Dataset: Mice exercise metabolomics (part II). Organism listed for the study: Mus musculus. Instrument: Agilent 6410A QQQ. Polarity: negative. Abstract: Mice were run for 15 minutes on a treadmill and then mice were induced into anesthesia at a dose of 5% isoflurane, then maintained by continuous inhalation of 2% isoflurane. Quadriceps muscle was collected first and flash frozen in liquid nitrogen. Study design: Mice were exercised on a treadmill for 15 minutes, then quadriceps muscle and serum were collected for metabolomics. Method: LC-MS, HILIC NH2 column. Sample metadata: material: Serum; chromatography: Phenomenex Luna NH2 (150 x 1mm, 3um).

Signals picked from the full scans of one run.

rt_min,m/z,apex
13.37,168.028,8.8e3
13.37,331.055,6.6e3
13.37,184.002,5.8e3
13.39,219.979,4.3e3
13.54,662.101,7.9e3
13.55,540.054,1.9e4
13.62,980.016,7.4e4
13.62,955.972,2.9e4
13.62,957.970,1.0e4
13.64,805.985,1.3e4
13.79,955.972,2.3e4
13.79,978.978,7.8e3
13.79,805.985,6.7e3
13.79,996.011,4.7e3
13.80,980.016,5.8e4
13.80,248.975,4.5e3
13.84,255.234,4.2e3
13.90,247.043,1.1e4
14.09,621.335,5.0e3
14.62,255.236,4.3e3
14.72,140.014,4.3e3
14.77,207.071,4.5e3
14.87,59.016,4.0e3
14.92,236.863,6.7e3
14.94,154.918,5.8e3
15.14,255.233,4.0e3
15.22,344.034,5.0e4
15.24,306.078,2.2e5
15.24,417.966,1.0e4
15.24,272.091,8.3e3
15.24,651.116,5.1e3
15.24,381.992,4.9e3
15.25,328.060,6.9e3
15.30,966.001,7.9e3
15.49,431.230,1.4e4
15.52,417.214,8.2e3
15.52,403.198,4.2e3
15.59,248.975,5.0e3
15.60,255.235,4.4e3
15.72,249.038,4.1e3
15.90,188.059,4.1e3
15.95,174.043,2.7e4
15.95,175.045,9.1e3
15.95,207.073,4.0e3
15.99,145.054,6.1e3
16.05,613.145,5.2e3
16.07,255.241,3.9e3
16.09,600.118,7.3e3
16.12,135.039,5.2e3
16.14,133.025,1.1e5
16.14,137.038,4.4e4
16.14,115.014,2.4e4
16.14,119.029,1.2e4
16.15,586.103,9.4e3
16.15,71.023,4.2e3
16.24,96.977,5.8e3
16.25,606.080,9.5e3
16.25,357.096,8.4e3
16.25,138.988,4.3e3
16.27,302.952,6.3e3
16.29,229.020,4.0e4
16.32,265.047,1.8e4
16.37,172.964,5.0e3
16.37,784.150,4.7e3
16.37,425.087,4.1e3
16.39,171.071,9.5e3
16.39,565.051,6.1e3
16.40,425.084,4.2e3
16.44,134.920,8.3e3
16.44,208.937,4.5e3
16.45,232.927,4.7e3
16.49,322.047,2.0e4
16.50,172.959,5.9e3
16.57,247.045,9.0e3
16.59,175.049,6.6e3
16.62,323.031,6.0e4
16.62,360.986,5.5e3
16.62,396.964,5.3e3
16.67,346.058,5.5e4
16.67,361.077,3.9e4
16.67,419.990,5.0e3
16.67,360.076,4.7e3
16.69,384.013,4.5e3
16.74,992.027,7.8e3
16.75,207.072,5.2e3
16.75,992.308,5.2e3
16.77,175.045,7.3e3
16.80,1078.904,1.5e4
16.80,1186.874,1.1e4
16.80,909.850,9.4e3
16.80,1187.272,6.3e3
16.80,1079.339,6.3e3
16.84,1075.442,4.7e4
16.84,1183.085,3.4e4
16.84,1183.376,2.2e4
16.84,1183.479,1.7e4
16.84,1187.174,8.4e3
16.84,1187.370,5.1e3
16.89,1084.615,4.3e3
16.90,1193.173,4.3e3
